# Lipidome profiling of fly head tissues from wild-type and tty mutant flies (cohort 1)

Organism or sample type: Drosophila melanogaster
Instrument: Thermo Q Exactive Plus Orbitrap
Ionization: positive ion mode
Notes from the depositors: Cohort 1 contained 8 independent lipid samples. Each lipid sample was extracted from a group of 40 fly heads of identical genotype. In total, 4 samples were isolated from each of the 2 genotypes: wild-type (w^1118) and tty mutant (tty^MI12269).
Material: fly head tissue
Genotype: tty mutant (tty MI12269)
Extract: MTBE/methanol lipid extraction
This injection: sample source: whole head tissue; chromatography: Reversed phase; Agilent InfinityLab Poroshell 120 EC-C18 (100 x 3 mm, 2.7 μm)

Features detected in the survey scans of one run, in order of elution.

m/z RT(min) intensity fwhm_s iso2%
798.563 11.99 5.1e4 6 -
458.384 12.00 1.2e5 9 -
701.494 12.00 1.2e5 9 -
327.325 12.00 1.1e5 11 -
791.482 12.00 9.3e4 11 -
813.531 12.00 7.0e4 17 -
473.318 12.00 6.0e4 10 -
552.196 12.01 3.5e5 10 -
821.456 12.01 9.0e4 13 -
383.292 12.01 8.9e4 8 -
376.378 12.01 6.9e4 7 -
589.450 12.01 6.3e4 9 -
786.527 12.02 4.3e5 11 10
568.421 12.02 8.2e4 11 -
722.921 12.02 6.0e4 9 -
720.483 12.02 5.9e4 9 -
390.394 12.03 2.5e5 7 -
769.501 12.03 8.3e4 8 -
700.491 12.04 2.8e5 17 -
535.472 12.04 1.5e5 17 -
370.368 12.04 1.5e5 18 -
373.273 12.04 1.4e5 14 -
406.303 12.04 1.0e5 19 -
425.341 12.04 1.0e5 11 -
542.441 12.04 7.3e4 12 -
306.264 12.04 7.0e4 36 -
541.530 12.04 6.7e4 5 -
607.471 12.04 6.5e4 10 -
412.386 12.04 6.3e4 12 -
555.546 12.04 5.2e4 3 -
436.415 12.04 2.5e5 8 -
836.504 12.04 2.1e5 10 -
388.359 12.04 1.1e5 8 -
720.517 12.04 1.1e5 14 -
355.320 12.04 6.7e4 10 -
563.916 12.04 5.4e4 13 -
351.151 12.05 5.6e4 8 -
454.425 12.06 3.8e5 12 -
411.383 12.06 2.0e5 9 -
814.522 12.07 4.1e5 17 -
313.329 12.07 1.6e5 10 -
871.473 12.07 1.2e5 10 -
553.196 12.07 1.2e5 11 -
363.228 12.07 8.6e4 49 -
431.262 12.07 6.2e4 17 -
664.517 12.08 1.6e5 10 -
770.496 12.08 1.5e5 9 -
647.491 12.08 1.2e5 10 -
567.534 12.08 1.2e5 11 -
386.272 12.08 1.0e5 9 -
843.499 12.08 8.7e4 11 -
621.973 12.08 7.7e4 7 -
644.509 12.08 7.5e4 9 -
790.558 12.08 5.4e4 7 -
878.484 12.08 5.2e4 7 -
405.299 12.09 3.3e5 18 -
682.670 12.09 1.5e5 7 -
374.399 12.09 1.1e5 12 -
821.517 12.10 2.7e5 12 18
767.483 12.10 2.3e5 11 -
562.491 12.10 1.4e5 13 -
554.193 12.10 9.7e4 11 -
801.530 12.10 6.9e4 4 -
746.505 12.10 9.7e4 5 -
704.652 12.10 8.1e4 8 -
361.184 12.10 6.5e4 19 -
791.562 12.10 5.5e4 4 -
770.532 12.10 5.1e4 12 -
806.944 12.11 6.8e4 4 -
416.410 12.11 6.4e4 17 -
542.432 12.12 5.0e5 12 -
838.543 12.12 4.5e5 14 -
561.487 12.12 3.6e5 15 -
411.430 12.12 2.7e5 11 -
828.536 12.12 1.1e5 22 -
649.660 12.12 1.1e5 5 -
614.462 12.12 9.0e4 15 -
576.497 12.12 7.3e4 14 -
610.404 12.12 7.1e4 8 -
721.485 12.12 6.7e4 15 -
504.441 12.12 6.5e4 6 -
709.689 12.12 6.4e4 5 -
662.644 12.12 6.4e4 7 -
402.394 12.13 1.5e5 14 -
800.528 12.13 1.0e5 14 -
402.227 12.13 7.0e4 20 -
679.500 12.13 5.5e4 3 -
768.486 12.14 1.3e5 6 -
385.331 12.14 9.9e4 19 -
381.336 12.14 5.2e4 4 -
397.415 12.15 2.8e5 12 -
863.544 12.15 9.4e4 11 -
366.139 12.15 6.1e4 4 -
323.330 12.15 6.0e4 18 -
495.569 12.15 5.1e4 6 -
903.496 12.16 1.5e5 4 -
647.476 12.16 1.1e5 10 -
708.686 12.16 9.3e4 7 -
322.186 12.16 9.1e4 32 -
439.462 12.16 8.6e4 9 -
338.146 12.16 8.4e4 7 -
420.295 12.16 5.9e4 37 -
546.285 12.16 5.2e4 5 -
425.446 12.17 5.3e5 8 -
698.556 12.17 1.7e5 9 -
377.301 12.17 1.5e5 12 -
904.590 12.17 1.5e5 16 -
857.564 12.17 1.4e5 7 -
816.528 12.17 6.7e4 12 -
700.535 12.17 6.6e4 9 -
662.520 12.17 6.5e4 9 -
652.456 12.17 6.3e4 10 -
393.333 12.17 2.5e5 11 -
396.394 12.17 1.7e5 8 -
960.652 12.17 9.9e4 5 -
650.005 12.17 7.7e4 15 -
1196.867 12.17 6.9e4 4 -
442.326 12.17 6.7e4 8 -
860.633 12.18 3.7e5 9 32
746.532 12.18 3.6e5 17 -
862.542 12.18 3.3e5 11 -
303.304 12.18 2.5e5 11 -
568.357 12.18 2.3e5 15 -
365.135 12.18 1.9e5 20 -
451.425 12.18 1.4e5 10 -
761.505 12.18 1.4e5 14 -
337.105 12.18 1.4e5 23 -
612.163 12.18 1.2e5 12 -
524.475 12.18 9.1e4 13 -
761.543 12.18 9.0e4 14 -
371.204 12.18 6.9e4 26 -
574.538 12.18 6.3e4 8 -
303.297 12.18 5.2e4 10 -
317.245 12.19 3.5e5 11 -
388.414 12.19 3.3e5 13 -
778.523 12.19 2.5e5 23 -
897.488 12.19 2.1e5 8 -
900.558 12.19 7.8e4 4 -
608.484 12.19 7.7e4 12 -
538.491 12.19 7.1e4 7 -
796.510 12.19 7.1e4 3 -
331.002 12.19 5.9e4 6 -
363.227 12.20 8.8e4 6 -
883.520 12.21 3.4e5 11 -
426.449 12.21 1.6e5 9 -
805.936 12.21 1.4e5 10 -
494.566 12.21 1.3e5 15 -
545.281 12.21 1.1e5 8 -
704.691 12.21 9.1e4 9 -
394.337 12.21 7.4e4 10 -
351.325 12.21 7.2e4 4 -
589.947 12.21 7.2e4 48 -
372.347 12.21 6.9e4 14 -
751.531 12.21 6.6e4 9 -
354.284 12.21 6.1e4 19 -
325.216 12.21 5.6e4 9 -
650.663 12.21 5.3e4 8 -
831.499 12.22 4.2e5 11 -
551.494 12.22 2.9e5 16 -
370.387 12.22 2.4e5 12 -
764.534 12.22 2.1e5 12 -
602.513 12.22 1.9e5 11 -
787.925 12.22 1.7e5 3 -
744.517 12.22 1.5e5 10 -
779.526 12.22 1.4e5 23 -
848.536 12.22 1.4e5 13 -
863.523 12.22 1.3e5 13 -
747.500 12.22 1.3e5 11 -
712.512 12.22 1.2e5 10 -
379.357 12.22 9.2e4 6 -
389.418 12.22 9.0e4 8 -
323.322 12.22 9.0e4 7 -
307.247 12.22 8.3e4 11 -
774.564 12.22 8.3e4 5 -
885.366 12.22 6.9e4 6 -
566.912 12.22 6.8e4 13 -
354.344 12.22 5.9e4 9 -
901.561 12.22 5.8e4 3 -
708.481 12.23 1.5e5 9 -
780.671 12.23 1.5e5 7 -
412.329 12.23 1.4e5 18 -
460.436 12.23 1.2e5 9 -
383.352 12.23 1.1e5 20 -
787.494 12.23 1.1e5 13 -
797.516 12.23 9.9e4 15 -
489.398 12.23 8.5e4 12 -
674.520 12.23 7.7e4 12 -
902.555 12.23 7.6e4 5 -
946.638 12.23 6.7e4 7 -
355.368 12.23 6.7e4 6 -
463.433 12.23 6.5e4 6 -
858.567 12.23 5.8e4 12 -
920.566 12.23 5.7e4 6 -
885.595 12.23 5.6e4 10 -
864.559 12.23 5.1e5 26 16
588.506 12.23 1.5e5 11 -
329.242 12.23 1.4e5 11 -
806.438 12.23 1.2e5 10 -
338.142 12.23 1.1e5 14 -
808.514 12.23 9.6e4 6 -
486.430 12.23 6.4e4 5 -
801.529 12.23 5.4e4 5 -
705.694 12.23 5.4e4 4 -
828.552 12.24 4.1e5 7 -
745.501 12.24 3.9e5 15 -
367.357 12.24 2.6e5 15 -
698.473 12.24 1.9e5 10 -
832.502 12.24 1.9e5 11 -
812.504 12.24 1.7e5 11 -
447.346 12.24 1.6e5 9 -
842.544 12.24 1.2e5 13 -
750.528 12.24 1.2e5 10 -
829.541 12.24 9.4e4 11 -
417.299 12.24 8.9e4 23 -
981.498 12.24 8.5e4 5 -
356.352 12.24 7.7e4 5 -
745.519 12.24 7.3e4 12 -
745.941 12.24 7.0e4 4 -
686.474 12.24 7.0e4 17 -
716.529 12.24 5.5e4 4 -
540.326 12.25 3.3e5 12 -
465.318 12.25 2.8e5 7 -
607.481 12.25 2.1e5 7 -
635.447 12.25 2.1e5 13 -
456.404 12.25 1.3e5 10 -
736.475 12.25 1.0e5 14 -
375.304 12.25 9.3e4 15 -
792.528 12.25 8.3e4 12 -
355.320 12.25 7.2e4 10 -
862.520 12.26 2.9e5 11 -
746.495 12.26 2.8e5 13 -
847.532 12.26 2.5e5 12 -
462.430 12.26 1.9e5 13 -
854.552 12.26 1.8e5 3 -
905.594 12.26 9.6e4 12 -
575.551 12.26 8.7e4 3 -
337.346 12.26 8.7e4 20 -
412.434 12.26 7.7e4 11 -
709.484 12.26 7.3e4 13 -
474.379 12.26 7.2e4 6 -
746.568 12.26 6.3e4 12 -
623.448 12.26 5.6e4 3 -
480.441 12.27 3.9e5 11 -
744.562 12.27 2.7e5 11 -
712.490 12.27 1.7e5 14 -
384.383 12.27 1.6e5 13 -
383.315 12.27 1.6e5 11 -
516.426 12.27 1.0e5 6 -
828.476 12.27 9.6e4 7 -
788.427 12.27 9.3e4 11 -
890.574 12.27 7.8e4 22 -
726.507 12.28 3.9e5 12 -
814.543 12.28 1.6e5 11 -
462.369 12.28 1.4e5 9 -
778.632 12.28 1.0e5 4 -
342.308 12.28 7.5e4 19 -
700.535 12.28 5.2e4 6 -
1011.638 12.29 9.0e4 4 -
349.346 12.29 5.1e4 4 -
411.325 12.29 4.4e5 16 -
488.394 12.29 2.9e5 11 -
756.517 12.29 1.4e5 19 -
822.467 12.29 9.6e4 9 -
552.497 12.29 6.0e4 3 -
350.342 12.29 5.7e4 10 -
563.916 12.29 5.2e4 7 -
406.303 12.29 5.1e4 5 -
587.503 12.30 3.1e5 13 -
793.498 12.30 2.6e5 11 -
745.565 12.30 1.3e5 10 -
530.441 12.30 1.2e5 13 -
484.399 12.30 1.1e5 9 -
353.174 12.30 8.7e4 7 -
420.404 12.30 8.1e4 8 -
608.608 12.30 7.6e4 11 -
425.362 12.30 7.1e4 15 -
500.431 12.30 7.0e4 10 -
871.617 12.30 5.7e4 10 -
771.517 12.31 4.7e5 13 -
441.297 12.31 4.3e5 23 -
472.399 12.31 3.0e5 13 -
808.499 12.31 2.2e5 8 -
537.488 12.31 1.8e5 18 -
651.507 12.31 1.6e5 12 -
460.399 12.31 1.2e5 9 -
446.249 12.31 1.0e5 23 -
689.494 12.31 8.3e4 24 -
545.460 12.31 8.0e4 17 -
307.248 12.31 7.5e4 21 -
980.998 12.31 7.3e4 5 -
885.631 12.31 6.4e4 9 -
724.923 12.31 6.2e4 4 -
1012.641 12.31 5.5e4 4 -
312.253 12.31 5.2e4 8 -
744.432 12.32 3.7e5 8 -
740.535 12.32 2.4e5 10 -
620.484 12.32 8.5e4 10 -
437.362 12.32 7.4e4 7 -
368.264 12.32 7.2e4 13 -
684.459 12.32 6.3e4 12 -
484.472 12.32 6.2e4 7 -
634.444 12.33 5.1e5 14 -
722.506 12.33 2.3e5 12 -
743.483 12.33 2.1e5 11 -
547.519 12.33 1.6e5 12 -
799.559 12.33 1.4e5 11 -
723.918 12.33 1.4e5 7 -
379.318 12.33 7.2e4 8 -
726.422 12.33 7.1e4 9 -
588.554 12.33 5.4e4 8 -
315.122 12.34 2.3e5 93 -
442.301 12.34 1.3e5 15 -
351.362 12.34 7.7e4 13 -
767.563 12.34 6.4e4 6 -
650.005 12.34 6.2e4 13 -
704.397 12.35 3.5e5 7 -
782.532 12.35 1.3e5 10 -
791.551 12.35 7.5e4 6 -
815.545 12.35 6.5e4 10 -
368.360 12.35 6.2e4 5 -
772.548 12.36 3.9e5 15 -
724.489 12.36 3.1e5 9 -
794.502 12.36 1.3e5 10 -
705.401 12.36 1.1e5 16 -
800.562 12.36 8.4e4 8 -
757.521 12.36 6.5e4 6 -
404.373 12.36 6.4e4 10 -
817.577 12.36 6.4e4 12 -
342.336 12.36 5.9e4 7 -
838.520 12.36 4.5e5 9 -
341.304 12.36 2.8e5 18 -
544.457 12.36 2.5e5 11 -
619.481 12.36 2.0e5 10 -
642.436 12.36 1.8e5 10 -
650.495 12.36 1.7e5 8 -
873.489 12.36 1.5e5 7 -
587.551 12.36 1.3e5 11 -
766.559 12.36 1.2e5 6 -
397.367 12.36 9.5e4 10 -
936.653 12.36 8.1e4 10 -
777.547 12.36 8.1e4 11 -
733.520 12.36 7.9e4 12 -
646.525 12.36 7.8e4 9 -
774.519 12.36 7.5e4 4 -
922.637 12.36 5.7e4 8 -
854.494 12.36 5.5e4 4 -
443.352 12.37 4.5e5 19 -
538.483 12.37 2.1e5 12 -
554.342 12.37 1.3e5 20 -
879.468 12.37 8.2e4 2 -
686.387 12.37 7.3e4 7 -
407.388 12.37 6.5e4 15 -
437.345 12.37 6.1e4 9 -
379.357 12.37 5.7e4 19 -
726.923 12.38 6.1e4 8 -
773.552 12.39 2.1e5 13 -
449.911 12.39 7.9e4 47 -
500.467 12.39 6.6e4 8 -
357.336 12.39 6.4e4 10 -
366.264 12.39 6.1e4 8 -
772.511 12.40 5.3e5 13 -
721.501 12.40 5.3e5 11 -
590.598 12.40 1.8e5 7 -
359.352 12.40 1.7e5 9 -
705.515 12.40 1.3e5 8 -
326.342 12.40 1.2e5 9 -
748.512 12.40 1.2e5 5 -
613.470 12.40 1.1e5 7 -
834.568 12.40 7.5e4 9 -
730.501 12.40 6.8e4 6 -
422.325 12.40 6.8e4 10 -
797.939 12.41 5.2e5 11 -
649.491 12.41 4.0e5 11 -
752.522 12.41 2.2e5 11 -
690.551 12.41 1.9e5 8 -
622.444 12.41 1.7e5 7 -
688.490 12.41 1.7e5 26 -
816.574 12.41 1.6e5 11 -
841.563 12.41 1.4e5 10 -
573.430 12.41 1.4e5 9 -
799.444 12.41 1.3e5 7 -
847.603 12.41 1.2e5 11 -
862.599 12.41 1.0e5 7 -
457.271 12.41 8.1e4 15 -
581.581 12.41 6.7e4 11 -
498.452 12.42 7.1e4 12 -
428.410 12.42 5.6e4 2 -
762.492 12.43 4.2e5 14 -
563.503 12.43 3.7e5 16 -
840.559 12.43 3.5e5 8 -
521.439 12.43 2.8e5 20 -
369.336 12.43 2.3e5 11 -
633.888 12.43 1.8e5 7 -
833.564 12.43 1.8e5 11 -
732.517 12.43 1.6e5 11 -
776.544 12.43 1.3e5 15 -
742.538 12.43 1.0e5 7 -
753.526 12.43 1.0e5 13 -
770.533 12.43 8.9e4 11 -
830.576 12.43 8.5e4 11 -
